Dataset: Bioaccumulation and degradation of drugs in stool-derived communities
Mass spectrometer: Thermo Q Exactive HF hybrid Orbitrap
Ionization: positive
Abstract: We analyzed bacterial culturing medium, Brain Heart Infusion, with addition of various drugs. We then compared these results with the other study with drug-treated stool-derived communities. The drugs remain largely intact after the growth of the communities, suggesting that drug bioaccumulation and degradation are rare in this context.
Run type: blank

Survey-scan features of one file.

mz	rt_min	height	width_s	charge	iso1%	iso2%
118.4561	0.03	3.6e3	1	-	-	-
206.7218	0.07	3.5e3	4	-	-	-
118.4485	0.16	3.1e3	1	-	-	-
206.7222	0.29	3.9e3	3	-	-	-
141.9520	0.34	7.2e5	1	-	-	-
130.0976	0.34	7.0e5	1	-	-	-
114.9643	0.34	6.6e5	1	-	-	-
462.7276	0.34	6.3e5	1	-	-	-
147.9775	0.34	6.1e5	1	-	-	-
158.1176	0.34	6.1e5	2	-	-	-
212.0741	0.34	6.0e5	1	-	-	-
70.0656	0.34	5.8e5	1	-	-	-
118.1228	0.34	5.7e5	1	-	-	-
142.1227	0.34	5.5e5	1	-	-	-
141.9280	0.34	5.5e5	2	-	-	-
210.0584	0.34	5.2e5	2	-	-	-
163.9906	0.34	4.3e5	2	-	-	-
130.0500	0.34	4.3e5	1	-	-	-
319.7935	0.34	4.3e5	1	-	-	-
338.8032	0.34	4.1e5	1	-	-	-
146.9481	0.34	4.1e5	1	-	-	-
99.0109	0.34	2.8e5	2	-	-	-
95.9738	0.34	8.7e5	2	-	-	-
171.1492	0.34	8.1e5	3	-	-	-
355.8764	0.34	7.1e5	2	-	-	-
116.9722	0.34	6.7e5	2	-	-	-
89.0601	0.34	6.5e5	2	-	-	-
130.9666	0.34	6.5e5	2	-	-	-
503.7537	0.34	6.2e5	1	-	-	-
538.7234	0.34	5.8e5	1	-	-	-
209.9461	0.34	5.5e5	1	-	-	-
314.8498	0.34	5.5e5	2	-	-	-
119.0898	0.34	5.2e5	1	-	-	-
150.0584	0.34	4.8e5	2	-	-	-
163.9650	0.34	4.8e5	1	-	-	-
98.9618	0.34	4.6e5	2	-	-	-
148.0604	0.34	4.5e5	2	-	-	-
96.9615	0.34	4.2e5	2	-	-	-
112.9561	0.34	4.0e5	2	-	-	-
98.9696	0.34	4.0e5	1	-	-	-
137.9879	0.34	3.7e5	1	-	-	-
128.0707	0.34	3.6e5	2	-	-	-
174.9535	0.34	3.4e5	1	-	-	-
188.9786	0.35	9.0e5	6	-	-	-
116.1436	0.35	7.4e5	3	-	-	-
129.9588	0.35	7.1e5	2	-	-	-
400.8455	0.35	6.2e5	2	-	-	-
377.8294	0.35	5.4e5	1	-	-	-
125.9725	0.35	5.3e5	1	-	-	-
177.9798	0.35	5.0e5	1	-	-	-
313.9290	0.35	4.4e5	1	-	-	-
158.1540	0.35	4.1e5	2	-	-	-
299.9126	0.35	3.2e5	1	-	-	-
201.9910	0.36	8.5e5	2	-	-	-
61.0402	0.36	7.8e5	3	-	-	-
202.1228	0.36	4.5e5	2	-	-	-
218.1541	0.36	3.4e5	2	-	-	-
123.0918	0.36	3.2e5	2	-	-	-
197.0009	0.36	3.1e5	1	-	-	-
398.3632	0.36	9.2e5	2	-	-	-
351.3258	0.37	7.5e5	2	-	-	-
442.3896	0.37	6.2e5	2	-	-	-
414.3214	0.38	9.2e5	2	-	-	-
358.2018	0.38	9.1e5	1	-	-	-
337.2738	0.38	8.3e5	2	-	-	-
400.3059	0.38	7.8e5	2	-	-	-
458.3848	0.38	7.2e5	2	-	-	-
432.2955	0.38	9.3e5	3	-	-	-
293.1747	0.38	9.3e5	3	-	-	-
416.3005	0.38	9.1e5	3	-	-	-
344.1702	0.38	9.0e5	3	-	-	-
360.2744	0.38	8.9e5	2	-	-	-
269.2112	0.38	8.9e5	2	-	-	-
386.2171	0.38	8.6e5	2	-	-	-
344.2795	0.38	8.5e5	2	-	-	-
586.4322	0.38	7.7e5	2	-	-	-
339.2532	0.38	7.6e5	2	-	-	-
265.2164	0.38	7.4e5	2	-	-	-
430.3530	0.38	7.0e5	2	-	-	-
418.2077	0.39	9.2e5	3	-	-	-
281.2112	0.39	9.2e5	3	-	-	-
127.1119	0.39	8.8e5	3	-	-	-
428.3369	0.39	8.6e5	2	-	-	-
488.2857	0.39	8.5e5	2	-	-	-
390.2853	0.39	8.3e5	2	-	-	-
374.1810	0.39	8.2e5	3	-	-	-
446.3116	0.39	8.2e5	2	-	-	-
444.2589	0.39	7.9e5	2	-	-	-
534.3279	0.39	7.7e5	2	-	-	-
460.3273	0.39	7.2e5	2	-	-	-
279.1956	0.39	7.2e5	2	-	-	-
548.3070	0.39	6.8e5	4	-	-	-
355.2482	0.39	6.5e5	2	-	-	-
239.2006	0.39	6.3e5	2	-	-	-
353.2686	0.39	7.6e5	2	-	-	-
234.1700	0.40	7.9e5	3	-	-	-
383.2061	0.40	7.8e5	4	-	-	-
329.2324	0.40	7.1e5	2	-	-	-
309.1695	0.40	7.1e5	2	-	-	-
406.2804	0.41	9.2e5	4	-	-	-
437.2580	0.41	8.4e5	4	-	-	-
313.2738	0.41	7.8e5	2	-	-	-
264.1443	0.41	7.7e5	3	-	-	-
367.2120	0.41	7.3e5	4	-	-	-
311.1486	0.41	7.3e5	3	-	-	-
341.1585	0.41	8.9e5	3	-	-	-
85.0652	0.41	8.7e5	3	-	-	-
504.2809	0.41	8.5e5	3	-	-	-
297.1329	0.41	8.0e5	2	-	-	-
357.2274	0.41	7.9e5	2	-	-	-
550.3225	0.41	7.6e5	3	-	-	-
85.0288	0.41	7.6e5	4	-	-	-
520.2757	0.41	7.5e5	2	-	-	-
462.2338	0.41	7.4e5	2	-	-	-
424.2183	0.41	7.1e5	2	-	-	-
339.1805	0.41	7.0e5	3	-	-	-
476.2496	0.41	6.9e5	2	-	-	-
133.1013	0.41	6.8e5	4	-	-	-
81.0703	0.41	6.6e5	4	-	-	-
306.2278	0.42	9.0e5	2	-	-	-
247.1540	0.42	8.6e5	1	-	-	-
303.1801	0.42	8.5e5	2	-	-	-
241.1070	0.42	8.3e5	2	-	-	-
317.1596	0.42	7.3e5	2	-	-	-
137.0001	0.42	7.0e5	16	-	-	-
396.2596	0.42	6.7e5	2	-	-	-
512.3069	0.42	6.6e5	2	-	-	-
327.9184	0.43	8.4e5	2	-	-	-
405.8247	0.43	8.4e5	3	-	-	-
102.0553	0.43	8.3e5	2	-	-	-
294.1548	0.43	7.7e5	2	-	-	-
217.1072	0.43	6.0e5	2	-	-	-
332.9111	0.43	8.1e5	3	-	-	-
505.7494	0.44	4.9e5	2	-	-	-
75.1003	0.45	4.1e5	7	-	-	-
106.0502	0.45	3.2e5	36	-	-	-
169.0060	0.45	3.0e5	4	-	-	-
126.0744	0.45	2.8e5	19	-	-	-
323.1468	0.45	2.5e5	3	-	-	-
385.2458	0.45	2.0e5	2	-	-	-
175.1191	0.45	4.6e5	3	-	-	-
113.1076	0.45	3.8e5	16	-	-	-
345.1311	0.45	2.3e5	4	-	-	-
123.9645	0.45	1.9e5	9	-	-	-
371.9465	0.46	7.3e5	3	-	-	-
199.9754	0.46	4.5e5	2	-	-	-
248.1131	0.46	1.9e5	2	-	-	-
130.0977	0.46	1.7e5	10	-	-	-
267.0428	0.47	7.7e5	3	-	-	-
120.0657	0.47	6.5e5	46	-	-	-
147.1129	0.47	6.2e5	4	-	-	-
259.0165	0.47	4.1e5	2	-	-	-
177.9797	0.47	3.9e5	8	-	-	-
199.0005	0.47	3.8e5	7	-	-	-
64.0163	0.47	3.5e5	17	-	-	-
173.0009	0.47	2.4e5	12	-	-	-
160.9727	0.47	2.3e5	21	-	-	-
105.9541	0.47	4.5e5	15	-	-	-
242.0223	0.47	2.5e5	9	-	-	-
145.9792	0.47	2.3e5	7	-	-	-
144.9886	0.47	2.2e5	5	-	-	-
208.1810	0.47	2.1e5	11	-	-	-
183.1493	0.47	2.0e5	9	-	-	-
377.8291	0.47	1.6e5	10	-	-	-
158.9724	0.47	1.6e5	3	-	-	-
99.0138	0.48	3.3e5	2	-	-	-
111.0555	0.48	2.9e5	9	-	-	-
95.9738	0.48	2.2e5	19	-	-	-
369.1889	0.48	1.6e5	4	-	-	-
183.9840	0.49	4.5e5	5	-	-	-
357.9307	0.49	3.7e5	2	-	-	-
212.0006	0.49	3.2e5	2	-	-	-
357.1311	0.49	2.5e5	3	-	-	-
251.0473	0.49	1.9e5	3	-	-	-
172.1333	0.49	1.6e5	9	-	-	-
110.5221	0.50	7.3e5	4	-	-	-
112.0182	0.50	6.6e5	17	-	-	-
209.9461	0.50	4.0e5	20	-	-	-
241.1067	0.50	2.1e5	3	-	-	-
143.9809	0.50	2.1e5	13	-	-	-
155.9930	0.50	1.6e5	3	-	-	-
225.0151	0.50	1.6e5	18	-	-	-
112.0760	0.50	1.4e5	5	-	-	-
109.0226	0.51	7.5e5	24	-	-	-
100.9327	0.51	2.8e5	20	-	-	-
259.1388	0.51	1.6e5	2	-	-	-
311.1102	0.51	1.3e5	4	-	-	-
227.0915	0.52	3.1e5	2	-	-	-
205.0172	0.52	2.3e5	14	-	-	-
313.9287	0.52	2.0e5	17	-	-	-
72.0449	0.52	1.5e5	3	-	-	-
99.0140	0.52	4.9e5	2	-	-	-
312.0528	0.52	3.5e5	3	-	-	-
109.5218	0.52	2.5e5	12	-	-	-
182.9976	0.52	2.4e5	7	-	-	-
161.9696	0.52	2.4e5	11	-	-	-
663.4536	0.52	1.9e5	11	-	-	-
100.5102	0.52	1.7e5	3	-	-	-
88.0397	0.52	1.5e5	4	-	-	-
93.0702	0.52	1.4e5	4	-	-	-
